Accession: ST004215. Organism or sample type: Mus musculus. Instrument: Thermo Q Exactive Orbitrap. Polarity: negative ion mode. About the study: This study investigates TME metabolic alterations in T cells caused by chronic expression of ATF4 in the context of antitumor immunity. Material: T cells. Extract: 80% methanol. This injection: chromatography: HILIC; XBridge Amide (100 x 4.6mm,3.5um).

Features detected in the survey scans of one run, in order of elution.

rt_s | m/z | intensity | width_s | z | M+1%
923 | 166.059 | 5.1e4 | 77 | - | -
923 | 100.040 | 3.8e4 | 37 | - | -
923 | 187.042 | 2.9e4 | 52 | - | -
923 | 233.154 | 2.8e4 | 27 | - | -
925 | 116.067 | 1.5e5 | 19 | - | -
925 | 127.001 | 1.4e5 | 25 | - | -
925 | 131.066 | 6.1e4 | 12 | - | -
925 | 200.093 | 5.7e4 | 167 | - | -
926 | 137.044 | 4.3e4 | 158 | - | -
926 | 180.078 | 3.6e4 | 141 | - | -
926 | 189.067 | 3.1e4 | 54 | - | -
926 | 142.041 | 2.7e4 | 15 | - | -
928 | 89.047 | 2.7e5 | 19 | - | -
928 | 89.034 | 1.3e5 | 17 | - | -
928 | 119.031 | 7.1e4 | 15 | - | -
928 | 130.073 | 5.3e4 | 19 | - | -
928 | 139.015 | 4.2e4 | 35 | - | -
928 | 119.070 | 4.2e4 | 51 | - | -
930 | 120.038 | 5.3e5 | 19 | - | -
930 | 130.127 | 2.2e5 | 14 | - | -
930 | 356.103 | 5.3e4 | 19 | - | -
930 | 315.254 | 3.7e4 | 22 | - | -
930 | 252.978 | 3.4e4 | 14 | - | -
930 | 123.020 | 2.8e4 | 35 | - | -
931 | 89.048 | 2.3e5 | 25 | - | -
931 | 131.035 | 2.2e5 | 24 | - | -
931 | 119.031 | 8.4e4 | 96 | - | -
931 | 174.056 | 7.4e4 | 321 | - | -
931 | 116.105 | 7.3e4 | 96 | - | -
931 | 602.508 | 4.9e4 | 19 | - | -
931 | 131.111 | 3.4e4 | 79 | - | -
931 | 172.031 | 3.3e4 | 15 | - | -
933 | 130.083 | 4.7e5 | 29 | - | -
933 | 116.068 | 1.4e5 | 39 | - | -
933 | 281.248 | 9.6e4 | 353 | - | -
933 | 149.047 | 7.4e4 | 29 | - | -
933 | 135.050 | 3.6e4 | 37 | - | -
933 | 145.041 | 3.5e4 | 69 | - | -
933 | 180.042 | 2.9e4 | 42 | - | -
935 | 68.014 | 8.9e4 | 50 | - | -
935 | 135.066 | 2.9e4 | 25 | - | -
937 | 89.002 | 2.7e5 | 37 | - | -
937 | 130.048 | 2.2e5 | 23 | - | -
937 | 77.016 | 3.4e4 | 23 | - | -
937 | 123.902 | 3.0e4 | 29 | - | -
937 | 156.078 | 2.7e4 | 87 | - | -
938 | 129.019 | 1.4e5 | 39 | - | -
938 | 131.076 | 6.8e4 | 52 | - | -
938 | 60.019 | 3.3e4 | 15 | - | -
938 | 149.024 | 3.1e4 | 41 | - | -
938 | 131.046 | 3.1e4 | 57 | - | -
940 | 92.035 | 5.8e5 | 20 | - | -
940 | 130.083 | 4.5e5 | 10 | - | -
942 | 234.108 | 3.3e4 | 24 | - | -
942 | 119.050 | 3.1e4 | 50 | - | -
942 | 678.165 | 2.9e4 | 15 | - | -
943 | 602.175 | 5.5e4 | 18 | - | -
943 | 89.037 | 4.9e4 | 20 | - | -
943 | 119.000 | 4.2e4 | 129 | - | -
945 | 89.035 | 1.5e5 | 15 | - | -
945 | 191.056 | 1.1e5 | 477 | - | -
945 | 131.066 | 6.2e4 | 47 | - | -
945 | 112.052 | 3.2e4 | 22 | - | -
945 | 170.057 | 2.9e4 | 29 | - | -
945 | 175.061 | 2.7e4 | 35 | - | -
947 | 123.056 | 1.3e5 | 275 | - | -
947 | 156.998 | 7.5e4 | 35 | - | -
947 | 113.061 | 3.9e4 | 202 | - | -
947 | 233.155 | 3.3e4 | 23 | - | -
948 | 131.035 | 2.2e5 | 7 | 1 | 10
948 | 119.039 | 9.8e4 | 54 | - | -
948 | 130.099 | 7.8e4 | 47 | - | -
948 | 145.062 | 7.8e4 | 86 | - | -
948 | 154.027 | 5.3e4 | 44 | - | -
950 | 146.046 | 4.9e4 | 25 | - | -
950 | 116.058 | 3.4e4 | 30 | - | -
952 | 211.109 | 3.4e4 | 109 | - | -
952 | 126.039 | 2.9e4 | 35 | - | -
953 | 92.035 | 5.5e5 | 15 | - | -
953 | 127.001 | 9.2e4 | 50 | - | -
953 | 157.051 | 5.6e4 | 20 | - | -
955 | 131.035 | 2.4e5 | 10 | 1 | 9
955 | 89.015 | 9.5e4 | 20 | - | -
955 | 130.069 | 7.3e4 | 12 | - | -
955 | 185.093 | 7.1e4 | 224 | - | -
955 | 128.031 | 3.4e4 | 13 | - | -
955 | 173.118 | 3.0e4 | 54 | - | -
957 | 89.034 | 1.3e5 | 15 | - | -
957 | 130.104 | 1.0e5 | 29 | - | -
957 | 60.019 | 6.5e4 | 8 | - | -
957 | 89.044 | 3.8e4 | 50 | - | -
957 | 163.080 | 3.0e4 | 39 | - | -
958 | 89.002 | 2.5e5 | 12 | - | -
958 | 130.048 | 1.8e5 | 8 | - | -
958 | 89.046 | 1.5e5 | 10 | - | -
958 | 181.062 | 4.2e4 | 40 | - | -
960 | 193.072 | 8.1e4 | 47 | - | -
960 | 538.119 | 3.4e4 | 22 | - | -
962 | 131.084 | 2.3e5 | 49 | - | -
962 | 129.019 | 1.1e5 | 39 | - | -
